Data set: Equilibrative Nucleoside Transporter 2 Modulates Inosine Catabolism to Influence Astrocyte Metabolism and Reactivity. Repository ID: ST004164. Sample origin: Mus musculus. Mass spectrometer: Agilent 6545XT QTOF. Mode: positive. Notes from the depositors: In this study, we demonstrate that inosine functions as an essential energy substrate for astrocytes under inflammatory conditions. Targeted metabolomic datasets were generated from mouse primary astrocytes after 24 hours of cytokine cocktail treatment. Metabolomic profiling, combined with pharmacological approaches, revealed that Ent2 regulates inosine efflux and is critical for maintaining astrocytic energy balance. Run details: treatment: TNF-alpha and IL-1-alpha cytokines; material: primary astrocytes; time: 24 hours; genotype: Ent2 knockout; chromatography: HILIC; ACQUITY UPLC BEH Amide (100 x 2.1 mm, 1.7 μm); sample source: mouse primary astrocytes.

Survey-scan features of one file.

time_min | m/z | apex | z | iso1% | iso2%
2.81 | 201.933 | 4.0e2 | - | - | -
2.81 | 237.194 | 3.6e2 | - | - | -
2.81 | 171.982 | 3.2e2 | - | - | -
2.81 | 90.110 | 3.1e2 | - | - | -
2.82 | 140.119 | 6.8e2 | - | - | -
2.82 | 94.065 | 6.3e2 | - | - | -
2.82 | 457.969 | 4.0e2 | - | - | -
2.83 | 85.028 | 1.6e3 | - | - | -
2.84 | 185.960 | 1.5e3 | - | - | -
2.84 | 316.981 | 1.1e3 | - | - | -
2.87 | 149.117 | 7.8e2 | - | - | -
2.90 | 241.154 | 1.3e3 | - | - | -
2.90 | 226.091 | 6.8e2 | - | - | -
2.90 | 276.138 | 6.2e2 | - | - | -
2.90 | 250.127 | 5.3e2 | - | - | -
2.92 | 165.054 | 1.4e3 | - | - | -
2.92 | 123.044 | 8.6e2 | - | - | -
2.92 | 91.054 | 6.6e2 | - | - | -
2.92 | 342.232 | 5.5e2 | - | - | -
2.93 | 200.095 | 1.6e3 | - | - | -
2.93 | 182.082 | 1.4e3 | - | - | -
2.93 | 93.011 | 1.2e3 | - | - | -
2.93 | 104.082 | 9.5e2 | - | - | -
2.93 | 229.155 | 4.2e2 | - | - | -
2.93 | 201.933 | 3.9e2 | - | - | -
2.94 | 122.081 | 1.1e3 | - | - | -
2.94 | 145.050 | 4.4e2 | - | - | -
2.94 | 457.966 | 4.2e2 | - | - | -
2.95 | 463.978 | 5.3e2 | - | - | -
2.95 | 101.008 | 4.5e2 | - | - | -
2.95 | 124.076 | 3.8e2 | - | - | -
2.95 | 99.044 | 3.6e2 | - | - | -
2.95 | 144.102 | 6.1e2 | - | - | -
2.95 | 90.111 | 5.4e2 | - | - | -
2.95 | 262.122 | 4.4e2 | - | - | -
2.95 | 189.018 | 3.6e2 | - | - | -
2.95 | 124.087 | 3.2e2 | - | - | -
2.95 | 74.097 | 3.2e2 | - | - | -
2.95 | 239.223 | 3.1e2 | - | - | -
2.95 | 116.126 | 2.9e2 | - | - | -
2.96 | 125.107 | 1.6e3 | - | - | -
2.96 | 227.187 | 1.6e3 | - | - | -
2.96 | 55.054 | 4.8e2 | - | - | -
2.96 | 213.208 | 4.5e2 | - | - | -
2.96 | 77.039 | 4.2e2 | - | - | -
2.96 | 158.997 | 3.7e2 | - | - | -
2.97 | 222.113 | 6.4e2 | - | - | -
2.97 | 139.051 | 6.1e2 | - | - | -
2.97 | 441.995 | 5.6e2 | - | - | -
2.97 | 223.977 | 5.0e2 | - | - | -
2.97 | 435.985 | 4.7e2 | - | - | -
2.97 | 167.107 | 4.1e2 | - | - | -
2.97 | 113.060 | 3.9e2 | - | - | -
2.97 | 230.187 | 3.0e2 | - | - | -
2.98 | 73.085 | 1.3e3 | - | - | -
2.98 | 204.226 | 1.2e3 | - | - | -
2.98 | 104.071 | 9.7e2 | - | - | -
2.98 | 294.999 | 6.1e2 | - | - | -
2.98 | 201.101 | 4.4e2 | - | - | -
2.98 | 139.094 | 3.2e2 | - | - | -
2.98 | 79.054 | 3.1e2 | - | - | -
2.98 | 567.007 | 3.0e2 | - | - | -
2.98 | 692.023 | 3.0e2 | - | - | -
2.98 | 162.113 | 2.6e2 | - | - | -
2.99 | 361.189 | 7.1e2 | - | - | -
2.99 | 103.086 | 6.5e2 | - | - | -
2.99 | 106.087 | 5.9e2 | - | - | -
2.99 | 125.071 | 5.0e2 | - | - | -
2.99 | 545.028 | 4.9e2 | - | - | -
2.99 | 121.102 | 3.4e2 | - | - | -
2.99 | 149.024 | 3.2e2 | - | - | -
2.99 | 109.065 | 2.7e2 | - | - | -
3.00 | 420.014 | 9.8e2 | - | - | -
3.00 | 102.091 | 6.6e2 | - | - | -
3.00 | 100.076 | 5.3e2 | - | - | -
3.00 | 120.102 | 1.6e3 | - | - | -
3.00 | 330.231 | 2.9e2 | - | - | -
3.00 | 797.052 | 2.7e2 | - | - | -
3.01 | 670.042 | 7.5e2 | - | - | -
3.01 | 297.159 | 5.6e2 | - | - | -
3.01 | 359.124 | 5.0e2 | - | - | -
3.01 | 817.036 | 4.1e2 | - | - | -
3.02 | 59.061 | 1.4e3 | - | - | -
3.02 | 795.056 | 9.2e2 | - | - | -
3.02 | 648.060 | 8.2e2 | - | - | -
3.02 | 288.983 | 6.1e2 | - | - | -
3.02 | 82.914 | 3.1e2 | - | - | -
3.03 | 131.118 | 1.7e3 | - | - | -
3.03 | 160.108 | 3.6e2 | - | - | -
3.04 | 253.033 | 7.6e2 | - | - | -
3.04 | 81.913 | 4.2e2 | - | - | -
3.04 | 585.554 | 3.7e2 | - | - | -
3.04 | 400.027 | 3.5e2 | - | - | -
3.05 | 376.050 | 1.3e3 | - | - | -
3.05 | 163.975 | 1.3e3 | - | - | -
3.05 | 751.094 | 8.6e2 | - | - | -
3.05 | 1023.102 | 6.3e2 | - | - | -
3.05 | 898.088 | 3.5e2 | - | - | -
3.05 | 273.017 | 1.1e3 | - | - | -
3.05 | 876.108 | 6.2e2 | - | - | -
3.06 | 413.999 | 6.2e2 | - | - | -
3.06 | 539.020 | 5.1e2 | - | - | -
3.07 | 283.176 | 2.9e2 | - | - | -
3.07 | 189.019 | 2.7e2 | - | - | -
3.08 | 271.158 | 1.1e3 | - | - | -
3.08 | 435.984 | 4.8e2 | - | - | -
3.08 | 248.149 | 3.5e2 | - | - | -
3.09 | 129.102 | 6.5e2 | - | - | -
3.09 | 441.995 | 4.8e2 | - | - | -
3.10 | 123.055 | 1.6e3 | - | - | -
3.10 | 112.076 | 1.4e3 | - | - | -
3.10 | 185.960 | 1.2e3 | - | - | -
3.10 | 186.160 | 1.2e3 | - | - | -
3.10 | 316.982 | 8.0e2 | - | - | -
3.10 | 95.061 | 7.6e2 | - | - | -
3.10 | 332.957 | 6.4e2 | - | - | -
3.10 | 463.977 | 4.4e2 | - | - | -
3.10 | 479.952 | 3.5e2 | - | - | -
3.10 | 78.034 | 3.1e2 | - | - | -
3.10 | 93.057 | 6.3e2 | - | - | -
3.10 | 148.097 | 4.7e2 | - | - | -
3.10 | 202.101 | 4.7e2 | - | - | -
3.10 | 111.055 | 4.2e2 | - | - | -
3.10 | 328.223 | 3.6e2 | - | - | -
3.11 | 99.099 | 7.8e2 | - | - | -
3.11 | 142.142 | 7.1e2 | - | - | -
3.11 | 202.180 | 6.9e2 | - | - | -
3.11 | 122.097 | 5.3e2 | - | - | -
3.11 | 108.080 | 3.9e2 | - | - | -
3.11 | 79.042 | 3.3e2 | - | - | -
3.12 | 85.910 | 5.7e2 | - | - | -
3.13 | 92.050 | 1.6e3 | - | - | -
3.13 | 100.076 | 8.5e2 | - | - | -
3.13 | 175.102 | 4.2e2 | - | - | -
3.13 | 304.168 | 4.2e2 | - | - | -
3.13 | 156.149 | 3.2e2 | - | - | -
3.13 | 127.075 | 3.0e2 | - | - | -
3.14 | 97.065 | 6.9e2 | - | - | -
3.14 | 198.087 | 6.5e2 | - | - | -
3.14 | 143.019 | 6.2e2 | - | - | -
3.14 | 95.086 | 4.2e2 | - | - | -
3.14 | 296.243 | 3.5e2 | - | - | -
3.14 | 199.196 | 3.5e2 | - | - | -
3.15 | 82.998 | 1.5e3 | - | - | -
3.15 | 83.911 | 1.3e3 | - | - | -
3.15 | 90.091 | 1.1e3 | - | - | -
3.15 | 204.134 | 7.7e2 | - | - | -
3.15 | 157.170 | 5.7e2 | - | - | -
3.15 | 101.008 | 5.4e2 | - | - | -
3.15 | 153.138 | 5.3e2 | - | - | -
3.15 | 55.054 | 5.0e2 | - | - | -
3.15 | 93.070 | 4.7e2 | - | - | -
3.15 | 105.954 | 4.4e2 | - | - | -
3.15 | 101.060 | 3.8e2 | - | - | -
3.15 | 158.093 | 1.5e3 | - | - | -
3.15 | 110.096 | 1.4e3 | - | - | -
3.15 | 124.025 | 1.4e3 | - | - | -
3.15 | 103.955 | 1.1e3 | - | - | -
3.15 | 113.071 | 7.5e2 | - | - | -
3.15 | 93.012 | 4.8e2 | - | - | -
3.15 | 121.102 | 4.8e2 | - | - | -
3.15 | 158.997 | 4.3e2 | - | - | -
3.15 | 195.121 | 3.2e2 | - | - | -
3.16 | 110.071 | 9.4e2 | - | - | -
3.16 | 139.076 | 6.2e2 | - | - | -
3.16 | 399.347 | 4.5e2 | - | - | -
3.16 | 246.138 | 3.3e2 | - | - | -
3.16 | 109.101 | 3.3e2 | - | - | -
3.16 | 160.037 | 3.2e2 | - | - | -
3.16 | 239.223 | 3.0e2 | - | - | -
3.17 | 86.060 | 1.5e3 | - | - | -
3.17 | 82.065 | 1.1e3 | - | - | -
3.17 | 81.070 | 5.6e2 | - | - | -
3.17 | 205.060 | 4.7e2 | - | - | -
3.17 | 217.118 | 4.6e2 | - | - | -
3.17 | 139.051 | 4.6e2 | - | - | -
3.17 | 156.077 | 4.5e2 | - | - | -
3.17 | 102.055 | 3.0e2 | - | - | -
3.17 | 210.196 | 2.7e2 | - | - | -
3.18 | 114.066 | 7.0e2 | - | - | -
3.18 | 261.174 | 6.9e2 | - | - | -
3.18 | 189.087 | 5.5e2 | - | - | -
3.18 | 125.071 | 4.8e2 | - | - | -
3.18 | 184.181 | 3.6e2 | - | - | -
3.18 | 292.126 | 3.2e2 | - | - | -
3.18 | 80.050 | 3.2e2 | - | - | -
3.18 | 234.917 | 2.8e2 | - | - | -
3.19 | 194.102 | 1.6e3 | - | - | -
3.19 | 96.081 | 8.1e2 | - | - | -
3.19 | 147.077 | 6.9e2 | - | - | -
3.19 | 123.081 | 6.5e2 | - | - | -
3.19 | 129.066 | 5.1e2 | - | - | -
3.19 | 262.981 | 5.0e2 | - | - | -
3.19 | 128.071 | 3.8e2 | - | - | -
3.19 | 169.087 | 3.7e2 | - | - | -
3.19 | 330.232 | 3.3e2 | - | - | -
3.19 | 56.050 | 3.2e2 | - | - | -
3.20 | 335.106 | 1.5e3 | - | - | -
3.20 | 194.117 | 1.1e3 | - | - | -
3.20 | 109.076 | 8.8e2 | - | - | -
